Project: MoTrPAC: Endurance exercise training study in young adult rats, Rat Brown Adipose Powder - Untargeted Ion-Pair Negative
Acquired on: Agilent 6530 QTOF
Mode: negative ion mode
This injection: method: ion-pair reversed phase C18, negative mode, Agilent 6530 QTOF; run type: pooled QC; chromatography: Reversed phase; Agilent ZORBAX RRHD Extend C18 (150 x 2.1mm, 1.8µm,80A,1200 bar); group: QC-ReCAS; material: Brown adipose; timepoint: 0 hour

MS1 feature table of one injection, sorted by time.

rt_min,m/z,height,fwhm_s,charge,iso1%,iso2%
7.68,467.009,2.4e3,10,-,-,-
7.68,475.124,2.1e3,18,-,-,-
7.68,188.018,2.0e3,20,-,-,-
7.68,392.141,2.0e3,20,-,-,-
7.68,458.967,1.9e3,11,-,-,-
7.68,510.948,1.9e3,18,-,-,-
7.68,490.158,1.8e3,24,-,-,-
7.70,400.982,5.1e3,13,-,-,-
7.70,522.971,4.6e3,15,-,-,-
7.70,390.144,4.3e3,20,-,-,-
7.70,378.188,3.9e3,14,-,-,-
7.70,562.984,3.9e3,52,-,-,-
7.70,556.970,3.8e3,13,-,-,-
7.70,540.974,3.8e3,18,-,-,-
7.70,545.014,3.6e3,15,-,-,-
7.70,424.002,3.6e3,18,-,-,-
7.70,628.992,3.1e3,15,-,-,-
7.70,382.987,3.0e3,34,-,-,-
7.70,588.976,2.1e3,5,-,-,-
7.70,441.035,2.0e3,8,-,-,-
7.70,722.946,1.9e3,8,-,-,-
7.72,258.992,3.4e3,7,-,-,-
7.72,460.191,2.6e3,13,-,-,-
7.72,593.022,2.5e3,11,-,-,-
7.72,578.165,2.4e3,11,-,-,-
7.72,359.030,2.2e3,16,-,-,-
7.72,476.143,2.1e3,7,-,-,-
7.72,401.967,1.9e3,10,-,-,-
7.72,218.982,1.8e3,17,-,-,-
7.72,592.944,1.8e3,13,-,-,-
7.72,472.007,1.8e3,17,-,-,-
7.72,710.998,1.8e3,7,-,-,-
7.73,454.174,7.1e3,13,1,21,-
7.73,469.029,6.2e3,16,-,-,-
7.73,223.021,3.9e3,16,-,-,-
7.73,464.993,3.0e3,15,-,-,-
7.73,300.983,2.0e3,7,-,-,-
7.73,494.931,1.9e3,18,-,-,-
7.75,425.974,4.5e3,18,-,-,-
7.75,511.018,3.5e3,13,-,-,-
